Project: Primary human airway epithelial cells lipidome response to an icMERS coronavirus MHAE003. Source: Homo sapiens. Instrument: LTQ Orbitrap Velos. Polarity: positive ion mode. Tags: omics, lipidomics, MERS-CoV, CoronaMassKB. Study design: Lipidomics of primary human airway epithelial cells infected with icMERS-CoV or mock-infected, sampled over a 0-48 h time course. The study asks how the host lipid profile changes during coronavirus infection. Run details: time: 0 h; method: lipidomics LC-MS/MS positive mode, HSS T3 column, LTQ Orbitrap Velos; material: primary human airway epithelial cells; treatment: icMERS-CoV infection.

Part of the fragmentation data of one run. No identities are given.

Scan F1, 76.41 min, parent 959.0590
strong (>30%): 959.062 646.722
medium (5-30%): 942.054 941.051 650.717 647.727 632.706 352.393

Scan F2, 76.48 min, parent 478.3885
strong (>30%): 461.435 460.542
medium (5-30%): 462.475 443.255 442.505 436.471 435.346 433.484 432.142 420.412 419.378 418.286 405.464 402.447 401.408 393.430 376.362 360.709 348.349 337.407 320.396
weak (<5%): 448.365

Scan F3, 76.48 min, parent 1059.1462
strong (>30%): 1059.147 184.073
weak (<5%): 606.654 125.000

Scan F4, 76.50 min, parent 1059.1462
strong (>30%): 1042.410
medium (5-30%): 1041.404 1024.449
weak (<5%): 1043.171 1040.765

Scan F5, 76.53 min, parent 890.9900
strong (>30%): 890.994 871.975 357.392 356.388 352.393 329.360 328.357 301.329 300.326
medium (5-30%): 872.977 358.395 353.397 339.381 338.378 325.366 324.362 310.347 297.334 296.331 282.315 273.298 272.295

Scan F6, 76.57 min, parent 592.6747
strong (>30%): 575.602 574.716

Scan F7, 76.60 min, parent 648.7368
strong (>30%): 648.736 647.726
weak (<5%): 649.103 649.053 649.004 648.953 648.907 648.552 648.504 648.456 647.506 647.459

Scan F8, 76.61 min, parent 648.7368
strong (>30%): 630.878

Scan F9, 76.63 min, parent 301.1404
strong (>30%): 284.339 244.302 243.255
medium (5-30%): 275.047 266.318 264.062 259.057 248.282 245.277 242.264 228.873 218.105 217.113 203.198 199.247 189.239 179.185 177.977 173.168 169.212 155.198 128.861

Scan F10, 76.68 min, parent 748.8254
strong (>30%): 731.940 730.978 705.788 660.974 328.662 301.238
medium (5-30%): 730.319 719.107 706.725 705.101 690.678 688.776 625.767 618.998 607.865 606.895 605.693 594.892 576.836 492.790 436.879 184.169

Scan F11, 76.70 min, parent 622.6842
strong (>30%): 604.888
medium (5-30%): 267.308
weak (<5%): 605.784

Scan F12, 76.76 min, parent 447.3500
strong (>30%): 431.300 307.301 289.324 141.169
medium (5-30%): 430.510 389.475 286.984 235.254 149.187 99.059
weak (<5%): 428.668 419.412 343.417

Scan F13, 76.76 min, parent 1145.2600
strong (>30%): 1058.383 985.932 974.705 907.482 736.037 627.062 584.934 579.479 328.712 172.978 164.989 161.995 116.958 110.974 106.910

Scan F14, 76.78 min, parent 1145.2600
strong (>30%): 1130.524 1127.418 1110.670 1087.426 892.944 872.578 609.460
medium (5-30%): 1128.365 1121.497 1109.493 1104.658 1101.156 1100.265 1096.558 1071.712 1065.647 1043.448 1018.132 997.238 775.403 757.873 396.676

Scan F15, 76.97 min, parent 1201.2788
strong (>30%): 1193.119 1184.478 1183.695 1183.028 1165.777 1155.356 1149.940 1141.510 1125.734 1116.780 907.322 640.715 639.800 588.832
medium (5-30%): 1171.666 1157.363 1145.554 986.975 945.368 937.141 835.159 638.953

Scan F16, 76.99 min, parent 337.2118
strong (>30%): 319.354
medium (5-30%): 320.309 277.306 273.753 179.218
weak (<5%): 309.057 294.296 249.306 197.235

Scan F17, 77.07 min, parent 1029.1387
strong (>30%): 1012.383 1011.308
medium (5-30%): 999.091 994.198 993.235 986.169 985.256 971.390 970.077 969.220 955.375 926.890 910.803 856.322 760.987 746.762 736.026 705.000 692.074 650.886 370.388 323.329

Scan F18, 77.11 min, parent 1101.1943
strong (>30%): 1084.487
medium (5-30%): 1083.635
weak (<5%): 1066.440

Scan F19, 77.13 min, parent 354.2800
strong (>30%): 337.412 175.190 103.130

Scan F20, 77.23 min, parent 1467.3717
strong (>30%): 1451.807 1450.028 917.210 905.942 861.255
medium (5-30%): 1450.918 1412.878 1409.000 1367.048 1214.020 1159.433 1090.468 919.391 907.236 892.154 889.096 875.729 865.982 864.124 863.067 805.240 608.882

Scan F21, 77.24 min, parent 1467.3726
strong (>30%): 1450.811 1449.858 1407.877 907.341 906.158 905.223
medium (5-30%): 1449.020 1431.880 1412.421 1406.738 1393.888 1382.857 1368.580 1365.858 1261.732 1158.507 891.141 884.600 875.771 863.111 849.942 545.771

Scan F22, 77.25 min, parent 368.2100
strong (>30%): 132.171
weak (<5%): 310.351 308.370 132.830

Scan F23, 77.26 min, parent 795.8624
strong (>30%): 664.732
medium (5-30%): 646.721 352.393 132.138
weak (<5%): 795.855

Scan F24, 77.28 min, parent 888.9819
strong (>30%): 888.982
medium (5-30%): 356.388 328.357 300.326
weak (<5%): 870.971 801.543 352.393 338.378 324.362 310.347 296.331 282.315 272.295 268.298 184.073

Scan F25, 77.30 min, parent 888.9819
strong (>30%): 872.249 871.274
medium (5-30%): 870.625 829.087 801.780 357.437

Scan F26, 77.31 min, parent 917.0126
strong (>30%): 917.014
medium (5-30%): 356.388 352.393 300.326
weak (<5%): 899.003 338.378 328.357 296.331 282.315

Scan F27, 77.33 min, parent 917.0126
strong (>30%): 900.331 899.335

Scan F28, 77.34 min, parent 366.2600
strong (>30%): 348.317 348.211 337.709 312.104 276.340 263.884 213.245 154.120 127.842 123.118 109.101 106.910

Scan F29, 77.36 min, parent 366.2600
strong (>30%): 349.383 348.413
medium (5-30%): 331.386 324.386 320.680 309.175 306.297
weak (<5%): 307.293 279.272 250.225 212.234 211.208 183.119 142.141

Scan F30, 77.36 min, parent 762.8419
strong (>30%): 762.843 356.388 184.073
medium (5-30%): 186.078 185.077
weak (<5%): 100.112

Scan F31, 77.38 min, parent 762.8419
strong (>30%): 745.957 744.926 577.677 357.420 184.145
medium (5-30%): 746.763 727.088 720.777 719.408 705.824 704.888 702.912 700.953 677.514 663.756 594.927 510.731 507.542 506.711 505.581 358.140 281.143

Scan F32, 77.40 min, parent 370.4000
strong (>30%): 329.022
medium (5-30%): 362.259 354.423 324.366 323.732 313.258 311.328 298.363 295.219 287.340 286.696 285.258 281.303 256.178 252.296 227.282 224.264 195.123 156.162 151.145 135.125 133.125

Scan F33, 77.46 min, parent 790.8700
strong (>30%): 790.874 300.326
medium (5-30%): 338.377 184.073
weak (<5%): 772.856 605.548 328.357 186.078 185.077 133.086 121.028

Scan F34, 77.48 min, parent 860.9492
strong (>30%): 860.950
medium (5-30%): 356.388 300.325
weak (<5%): 842.939 352.392 338.378 328.356 296.331 282.315 184.073

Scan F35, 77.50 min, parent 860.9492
strong (>30%): 844.190 843.209
medium (5-30%): 800.782 773.766 576.880
weak (<5%): 803.044 801.860

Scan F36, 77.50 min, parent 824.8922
strong (>30%): 824.893
weak (<5%): 693.766 614.659 184.073

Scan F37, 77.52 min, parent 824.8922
strong (>30%): 694.051 551.741
medium (5-30%): 807.778 806.958 765.862 694.869 693.040 579.715 565.833 537.743 523.744
weak (<5%): 766.952 764.901 683.849

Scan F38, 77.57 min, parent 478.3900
strong (>30%): 419.852 322.914
medium (5-30%): 418.856 360.839 304.904 102.128
weak (<5%): 359.844 337.273 209.773 123.116

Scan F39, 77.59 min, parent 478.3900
strong (>30%): 461.435 460.348
medium (5-30%): 469.824 437.161 435.401 432.667 421.414 420.450 418.481 415.423 404.258 394.288 393.473 361.164 337.416
weak (<5%): 450.518 443.503 436.303 414.780 406.498 403.174 379.377

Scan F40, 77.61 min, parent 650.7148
strong (>30%): 632.912
medium (5-30%): 633.843 591.770
weak (<5%): 594.625 590.587

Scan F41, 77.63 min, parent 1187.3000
strong (>30%): 1169.520 1132.302
medium (5-30%): 1171.799 1144.742 1143.847 1136.299 1133.650 1131.362 1128.083 1102.945 1101.306 1056.471 1047.104 956.785 949.090 928.571 884.065 859.280 626.843 625.803 608.036 446.342

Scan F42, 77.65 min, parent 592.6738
strong (>30%): 575.644 574.768

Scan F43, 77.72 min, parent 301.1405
strong (>30%): 284.338 270.296 265.322 243.178 224.192 215.230 185.181 162.211
medium (5-30%): 267.265 251.267 247.798 242.255 213.154 207.202 192.232 135.834 125.047 95.100

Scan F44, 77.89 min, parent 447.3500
strong (>30%): 431.325 429.433 289.186
medium (5-30%): 430.414 405.466 389.350 387.405 307.314
weak (<5%): 403.443 362.122 343.203

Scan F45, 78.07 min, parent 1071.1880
strong (>30%): 1071.176
medium (5-30%): 1053.161 886.172 296.762 184.073
weak (<5%): 978.535 896.270 836.915 138.895

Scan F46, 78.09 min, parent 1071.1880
strong (>30%): 1054.558 1053.516
medium (5-30%): 1058.440 1052.681 1038.626 1036.261 1025.619 1018.209 1013.196 1012.002 1011.109 1009.716 987.236 967.280 960.116 927.243 850.882 808.935 772.886 748.758 730.965 479.583

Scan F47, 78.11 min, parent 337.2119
strong (>30%): 295.298 292.267 281.318 280.352 279.309 253.150 246.130 241.195 238.291 193.141 182.173 178.803
medium (5-30%): 305.290 296.252 294.357 276.326 259.309 252.286 220.146 203.790 187.099 167.218

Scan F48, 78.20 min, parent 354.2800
strong (>30%): 337.367 175.177 103.133
medium (5-30%): 118.155
weak (<5%): 294.308

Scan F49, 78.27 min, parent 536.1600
strong (>30%): 476.870 417.857 415.036 299.062 281.051 149.045
medium (5-30%): 476.759 451.863 359.028 358.844 344.976 322.914 320.919 302.908 239.095 225.042 223.064 221.084 167.055
weak (<5%): 392.850 341.018 326.964

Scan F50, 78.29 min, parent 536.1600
strong (>30%): 519.292 503.310
medium (5-30%): 517.700 281.206
weak (<5%): 476.947

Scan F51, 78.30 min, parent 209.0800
strong (>30%): 191.134 167.125 149.118
medium (5-30%): 165.215 151.143
weak (<5%): 163.197 150.162

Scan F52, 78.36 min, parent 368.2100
strong (>30%): 132.124
medium (5-30%): 351.428 350.421
weak (<5%): 310.262

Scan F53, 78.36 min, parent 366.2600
strong (>30%): 348.226 154.120
medium (5-30%): 362.179 355.198 249.048 187.197 181.139 137.975 98.017 95.085

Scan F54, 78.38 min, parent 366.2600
strong (>30%): 348.413
medium (5-30%): 324.386 309.295 308.342 307.304 306.308 294.281 281.297 165.175 154.132
weak (<5%): 334.386 322.282 305.059 303.311 292.261 262.262 249.196 235.288 180.176 164.154 139.174

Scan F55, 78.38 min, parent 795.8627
strong (>30%): 664.732
medium (5-30%): 646.720 352.393 132.138

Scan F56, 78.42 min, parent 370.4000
strong (>30%): 353.352 328.912
medium (5-30%): 335.413 327.294 314.220 313.354 312.227 311.307 308.670 306.348 296.196 286.128 285.146 282.343 271.307 241.123 230.272 228.195 227.214 195.125 134.984 128.155

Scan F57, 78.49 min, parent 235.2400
strong (>30%): 217.273 193.117 178.209 153.201
medium (5-30%): 179.156 176.133 175.186 151.191 135.103
weak (<5%): 189.201 180.224 156.994 108.126

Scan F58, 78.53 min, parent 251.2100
strong (>30%): 191.222
medium (5-30%): 235.192 228.274 215.214 208.259 207.100 181.115 177.177 152.177 108.136
weak (<5%): 224.034 190.140 125.091

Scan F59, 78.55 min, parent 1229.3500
strong (>30%): 1212.566 1211.757 1211.148 1170.634 1169.391 1131.617 762.112 668.734 667.888 638.954 561.743
medium (5-30%): 1201.640 1193.742 1185.990 1171.498 1144.436 1118.093 1117.384 1087.623 994.061 541.865 307.208

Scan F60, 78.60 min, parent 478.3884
strong (>30%): 461.452 460.508 459.715 418.438
medium (5-30%): 462.313 447.723 443.328 441.521 435.747 434.442 423.048 421.200 420.107 415.342 408.450 405.465 404.407 394.253 393.322 360.718 333.780 267.222

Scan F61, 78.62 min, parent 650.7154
strong (>30%): 632.861
medium (5-30%): 633.771 590.638 323.355
weak (<5%): 594.522 592.742 356.659

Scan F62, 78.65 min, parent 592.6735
strong (>30%): 592.674 591.663
weak (<5%): 592.951 592.904 592.865 592.513 592.470 592.429 592.384 592.341 592.295 592.254 592.210 592.166 592.123 592.078 592.036 591.948 591.905 591.817 591.425

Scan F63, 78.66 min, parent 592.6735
strong (>30%): 575.585 574.718
